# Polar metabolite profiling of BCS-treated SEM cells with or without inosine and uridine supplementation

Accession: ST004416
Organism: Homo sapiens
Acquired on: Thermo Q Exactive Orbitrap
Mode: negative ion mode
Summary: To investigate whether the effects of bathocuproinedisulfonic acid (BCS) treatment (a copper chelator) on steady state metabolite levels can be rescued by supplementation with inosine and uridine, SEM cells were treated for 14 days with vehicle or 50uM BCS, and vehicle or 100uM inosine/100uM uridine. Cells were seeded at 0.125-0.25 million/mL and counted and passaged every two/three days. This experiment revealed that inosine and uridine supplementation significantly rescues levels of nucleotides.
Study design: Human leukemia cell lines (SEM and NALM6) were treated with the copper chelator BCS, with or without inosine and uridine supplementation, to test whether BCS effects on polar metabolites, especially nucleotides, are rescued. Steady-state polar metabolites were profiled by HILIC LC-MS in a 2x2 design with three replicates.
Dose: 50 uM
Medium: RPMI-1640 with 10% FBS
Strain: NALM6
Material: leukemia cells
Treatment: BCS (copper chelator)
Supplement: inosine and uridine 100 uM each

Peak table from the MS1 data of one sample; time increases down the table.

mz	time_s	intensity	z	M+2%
578.960	590	7.2e5	-	-
309.046	590	5.6e5	-	-
360.025	590	5.1e5	-	-
116.008	590	4.3e5	-	-
316.036	590	4.0e5	-	-
131.036	590	3.1e5	-	-
465.069	590	2.6e5	-	-
203.001	590	2.6e5	-	-
483.080	590	2.2e5	-	-
387.042	590	2.1e5	-	-
379.965	590	1.7e5	-	-
345.023	590	1.6e5	-	-
476.048	590	1.4e5	-	-
335.976	590	1.2e5	-	-
363.002	591	1.2e6	1	-
133.011	591	3.9e5	-	-
125.026	591	2.9e5	-	-
347.002	591	1.9e5	-	-
509.059	591	1.7e5	-	-
463.053	591	1.3e5	-	-
241.036	591	9.7e4	-	-
445.053	592	1.1e6	1	-
289.033	592	9.9e5	1	-
80.965	592	8.9e5	-	-
380.052	592	3.9e5	-	-
273.073	592	3.4e5	-	-
564.964	592	3.2e5	-	-
279.072	592	2.0e5	-	-
174.948	592	1.7e5	-	-
198.987	592	1.7e5	-	-
215.033	592	1.6e5	-	-
247.027	592	1.6e5	-	-
150.981	592	1.4e5	-	-
161.047	593	1.3e6	1	-
303.036	593	8.1e5	1	-
321.027	593	2.8e5	-	-
141.021	593	2.7e5	-	-
185.010	593	2.6e5	-	-
373.022	593	2.4e5	-	-
201.039	593	2.1e5	-	-
345.058	593	2.1e5	-	-
277.037	593	2.1e5	-	-
307.031	593	1.7e5	-	-
407.063	593	1.5e5	-	-
479.048	593	1.5e5	-	-
281.051	593	1.4e5	-	-
540.072	593	1.4e5	-	-
132.976	593	1.3e5	-	-
221.067	593	1.2e5	-	-
82.030	593	1.1e5	-	-
466.088	593	8.7e4	-	-
145.052	593	8.3e4	-	-
365.036	594	1.3e6	1	-
521.059	594	5.0e5	-	-
265.056	594	4.7e5	-	-
467.085	594	3.7e5	-	-
493.064	594	3.2e5	-	-
481.064	594	3.0e5	-	-
461.057	594	2.9e5	-	-
579.102	594	2.0e5	-	-
154.063	594	1.4e5	-	-
538.073	594	1.4e5	-	-
397.079	594	1.3e5	-	-
507.043	594	1.3e5	-	-
421.042	594	1.2e5	-	-
520.062	594	1.2e5	-	-
417.067	594	1.0e5	-	-
321.046	595	1.3e6	1	-
239.078	595	2.6e5	-	-
171.031	595	1.8e5	-	-
395.063	595	1.7e5	-	-
112.005	595	1.4e5	-	-
205.160	595	1.2e5	-	-
195.031	595	1.0e5	-	-
163.075	595	9.4e4	-	-
421.024	595	9.1e4	-	-
537.053	597	5.9e5	1	-
389.017	597	5.3e5	-	-
427.042	597	4.8e5	-	-
259.046	597	2.3e5	-	-
536.057	597	1.8e5	-	-
169.009	597	1.8e5	-	-
242.013	597	1.5e5	-	-
465.089	597	1.1e5	-	-
326.188	597	1.1e5	-	-
426.981	597	1.1e5	-	-
207.052	597	9.2e4	-	-
409.032	598	3.1e5	-	-
193.036	598	2.2e5	-	-
248.973	598	1.6e5	-	-
100.986	598	1.3e5	-	-
227.202	598	9.7e4	-	-
232.015	598	9.4e4	-	-
323.062	599	1.5e6	-	-
328.937	599	1.3e5	-	-
154.001	599	1.0e5	-	-
85.004	599	8.9e4	-	-
96.009	600	9.9e4	-	-
351.026	601	2.5e5	-	-
275.013	601	1.8e5	-	-
480.982	601	1.8e5	-	-
257.030	601	1.6e5	-	-
307.048	602	1.1e6	-	-
72.993	602	7.5e5	-	-
326.973	602	3.2e5	-	-
324.065	602	2.6e5	-	-
213.041	602	2.3e5	-	-
497.055	602	2.2e5	-	-
197.010	602	1.9e5	-	-
91.022	602	1.6e5	-	-
459.000	604	5.2e5	-	-
477.069	604	2.3e5	-	-
531.083	604	2.2e5	-	-
228.997	605	1.3e6	-	-
217.036	605	8.0e5	-	-
207.023	605	6.5e5	-	-
135.014	605	4.5e5	-	-
511.074	605	2.3e5	-	-
178.993	605	1.6e5	-	-
87.009	606	1.7e6	-	-
135.073	606	1.5e6	-	-
279.052	606	1.3e6	-	-
135.024	606	1.1e6	-	-
105.758	606	5.1e5	-	-
89.006	606	4.6e5	-	-
195.052	606	4.3e5	-	-
306.051	606	3.9e5	-	-
422.797	606	3.4e5	-	-
249.062	606	2.9e5	-	-
535.037	606	2.4e5	-	-
322.980	606	1.8e5	-	-
172.002	606	1.4e5	-	-
72.993	607	1.0e6	-	-
71.014	607	6.7e5	-	-
261.025	607	5.0e5	-	-
423.249	607	4.4e5	-	-
452.992	607	4.1e5	-	-
273.025	607	3.6e5	-	-
536.959	607	3.1e5	-	-
256.236	607	2.0e5	-	-
105.509	607	1.4e5	-	-
438.982	608	1.8e6	1	-
332.062	608	9.0e5	-	-
157.013	608	9.0e5	-	-
422.787	608	4.7e5	-	-
527.066	608	4.2e5	-	-
535.971	608	2.8e5	-	-
713.505	608	2.2e5	-	-
647.005	609	1.5e6	1	-
319.044	609	8.2e5	-	-
457.996	609	6.9e5	-	-
732.050	609	3.8e5	-	-
290.007	609	3.3e5	-	-
218.024	609	2.2e5	-	-
423.052	611	1.7e6	1	-
72.993	611	9.8e5	-	-
423.069	611	3.4e5	-	-
74.001	611	2.0e5	-	-
86.001	611	1.8e5	-	-
135.038	612	1.3e6	-	-
134.991	612	8.5e5	-	-
135.042	612	8.5e5	-	-
534.969	612	7.9e5	-	-
736.984	612	7.7e5	-	-
282.020	612	5.4e5	-	-
423.254	612	4.8e5	-	-
311.062	612	4.6e5	-	-
207.029	612	3.2e5	-	-
207.094	612	3.0e5	-	-
497.137	612	2.7e5	-	-
427.028	612	2.5e5	-	-
437.005	612	2.2e5	-	-
365.520	612	1.8e5	-	-
185.988	612	1.7e5	-	-
135.022	613	6.3e5	-	-
289.115	613	6.2e5	-	-
421.996	613	4.0e5	-	-
135.043	613	3.8e5	-	-
135.016	613	3.8e5	-	-
101.005	613	2.7e5	-	-
352.041	613	2.3e5	-	-
291.036	613	1.9e5	-	-
321.001	613	1.5e5	-	-
71.014	614	5.1e5	-	-
101.003	614	2.2e5	-	-
744.086	614	2.0e5	-	-
350.975	614	1.8e5	-	-
367.974	614	1.5e5	-	-
516.973	614	1.5e5	-	-
189.053	614	1.5e5	-	-
135.040	615	7.8e5	-	-
78.959	615	7.2e5	-	-
392.903	615	3.9e5	-	-
278.056	615	3.5e5	-	-
135.045	615	2.8e5	-	-
242.177	615	2.4e5	-	-
336.327	615	1.6e5	-	-
106.024	615	1.4e5	-	-
212.998	615	1.3e5	-	-
367.486	616	6.4e5	2	-
281.464	616	2.6e5	-	-
587.980	616	2.0e5	-	-
193.009	616	1.6e5	-	-
112.005	616	1.2e5	-	-
379.067	618	6.2e5	-	-
737.982	618	5.5e5	-	-
267.036	618	3.9e5	-	-
379.088	618	2.9e5	-	-
563.936	618	1.1e5	-	-
426.021	619	1.5e6	-	-
87.009	619	1.2e6	-	-
402.995	619	1.1e6	1	-
264.474	619	7.7e5	-	-
134.049	619	6.4e5	-	-
76.970	619	4.3e5	-	-
368.008	619	2.5e5	-	-
243.015	619	2.2e5	-	-
158.926	619	2.0e5	-	-
362.051	620	5.4e5	-	-
308.979	620	3.8e5	-	-
189.022	620	3.7e5	-	-
228.984	620	3.0e5	-	-
545.968	620	2.5e5	-	-
211.002	620	1.4e5	-	-
104.036	620	1.2e5	-	-
159.031	621	2.1e5	-	-
555.064	621	1.8e5	-	-
482.047	621	1.2e5	-	-
146.019	621	1.1e5	-	-
181.015	621	8.3e4	-	-
362.041	622	1.9e6	-	-
483.043	622	3.3e5	-	-
247.046	622	2.0e5	-	-
82.030	622	1.1e5	-	-
96.977	623	2.3e5	-	-
164.029	623	2.1e5	-	-
346.056	623	1.1e5	-	-
309.046	624	1.2e6	1	-
132.032	624	4.5e5	-	-
349.054	624	1.7e5	-	-
241.012	624	1.7e5	-	-
190.037	626	1.9e5	-	-
465.089	626	1.7e5	-	-
530.959	626	1.5e5	-	-
174.014	626	1.5e5	-	-
81.046	626	1.5e5	-	-
230.000	626	1.3e5	-	-
175.037	627	4.1e5	-	-
467.045	627	3.0e5	-	-
372.003	627	2.8e5	-	-
130.016	627	1.2e5	-	-
259.022	628	1.3e6	-	-
602.987	628	3.7e5	-	-
426.031	628	3.2e5	-	-
188.983	628	2.2e5	-	-
275.013	628	2.2e5	-	-
409.031	628	1.5e5	-	-
139.024	628	1.1e5	-	-
128.008	628	1.1e5	-	-
113.037	628	6.7e4	-	-
87.009	629	1.0e6	-	-
71.014	629	4.8e5	-	-
461.057	629	1.7e5	-	-
493.064	629	1.2e5	-	-
580.026	629	1.1e5	-	-
263.058	629	1.1e5	-	-
557.081	630	2.4e5	-	-
241.060	630	1.8e5	-	-
221.031	630	1.3e5	-	-
206.031	631	1.4e5	-	-
291.035	631	1.0e5	-	-
96.009	631	1.0e5	-	-
188.026	631	8.5e4	-	-
119.036	631	5.9e4	-	-
263.041	633	2.4e5	-	-
156.014	633	1.4e5	-	-
303.084	633	1.1e5	-	-
112.014	633	1.0e5	-	-
365.084	633	9.3e4	-	-
317.015	633	9.0e4	-	-
134.026	633	6.2e4	-	-
297.883	634	1.2e5	-	-
244.971	634	1.0e5	-	-
76.012	634	7.1e4	-	-
99.056	634	5.6e4	-	-
127.005	635	1.5e6	-	-
341.073	635	1.2e6	1	-
72.993	635	4.0e5	-	-
539.069	635	3.8e5	-	-
357.970	635	3.7e5	-	-
275.088	635	1.6e5	-	-
242.013	635	1.2e5	-	-
88.040	635	1.2e5	-	-
357.047	635	1.0e5	-	-
346.056	635	8.1e4	-	-
367.052	636	3.1e5	-	-
154.976	636	1.7e5	-	-
202.036	636	1.5e5	-	-
299.041	636	1.5e5	-	-
237.125	636	1.2e5	-	-
461.073	636	1.1e5	-	-
306.940	636	1.0e5	-	-
351.056	636	7.9e4	-	-
111.021	637	9.2e4	-	-
667.024	638	1.5e5	-	-
135.048	638	1.2e5	-	-
136.005	638	8.9e4	-	-
160.031	638	6.2e4	-	-
184.987	640	1.2e6	-	-
235.046	640	6.5e5	-	-
72.993	640	3.9e5	-	-
451.073	640	3.1e5	-	-
368.977	640	1.3e5	-	-
505.083	640	9.2e4	-	-
85.004	640	9.0e4	-	-
189.041	640	8.5e4	-	-
171.989	640	7.8e4	-	-
340.203	640	7.3e4	-	-
210.041	640	6.8e4	-	-
294.180	640	6.1e4	-	-
135.027	641	7.9e5	-	-
261.948	641	4.0e5	-	-
246.990	641	1.5e5	-	-
400.994	641	1.2e5	-	-
303.016	641	1.1e5	-	-
533.205	641	7.3e4	-	-
263.021	642	2.9e5	-	-
149.010	642	2.5e5	-	-
135.043	642	1.5e5	-	-
491.048	642	1.3e5	-	-
157.088	642	7.5e4	-	-
305.986	642	4.7e4	-	-
87.009	643	9.3e5	-	-
291.017	643	2.5e5	-	-
170.011	643	1.7e5	-	-
319.012	643	1.7e5	-	-
231.052	643	9.9e4	-	-
312.172	643	9.9e4	-	-
275.041	644	3.0e5	-	-
175.018	644	1.5e5	-	-
213.041	644	1.2e5	-	-
458.902	644	1.1e5	-	-
163.075	644	1.1e5	-	-
558.114	644	8.5e4	-	-
233.155	644	7.7e4	-	-
403.031	644	7.2e4	-	-
402.011	646	2.9e5	-	-
421.042	646	1.4e5	-	-
295.031	646	1.3e5	-	-
247.046	646	1.1e5	-	-
380.052	646	8.4e4	-	-
155.019	646	4.8e4	-	-
134.991	647	3.2e5	-	-
477.069	647	2.6e5	-	-
261.061	647	1.3e5	-	-
291.053	647	1.2e5	-	-
139.016	647	5.0e4	-	-
135.074	648	3.6e5	-	-
404.028	648	3.0e5	-	-
305.051	648	1.8e5	-	-
288.976	648	1.5e5	-	-
423.258	648	1.5e5	-	-
178.993	648	1.4e5	-	-
579.963	648	1.1e5	-	-
201.005	648	1.1e5	-	-
395.064	648	9.5e4	-	-
453.993	648	8.0e4	-	-
500.999	648	7.1e4	-	-
334.046	649	1.7e6	-	-
96.960	649	6.5e5	-	-
265.056	649	3.8e5	-	-
525.053	649	2.7e5	-	-
143.073	649	1.1e5	-	-
244.971	649	9.3e4	-	-
340.204	649	9.1e4	-	-
389.017	649	8.6e4	-	-
198.063	649	6.1e4	-	-
112.989	650	4.8e5	-	-
523.074	650	4.4e5	-	-
541.085	650	2.6e5	1	-
396.971	650	2.3e5	-	-
295.885	650	1.8e5	-	-
427.073	650	1.6e5	-	-
407.063	650	1.3e5	-	-
112.042	650	7.9e4	-	-
168.031	650	7.8e4	-	-
409.063	650	7.6e4	-	-
135.013	650	7.1e4	-	-
365.035	651	3.8e5	-	-
482.047	651	3.4e5	-	-
128.000	651	1.6e5	-	-
421.007	651	1.6e5	-	-
313.020	651	1.4e5	-	-
289.068	651	8.9e4	-	-
273.062	651	8.7e4	-	-
454.092	651	7.9e4	-	-
151.982	651	5.8e4	-	-
483.043	653	1.1e6	1	-
96.960	653	7.7e5	-	-
168.982	653	4.7e5	-	-
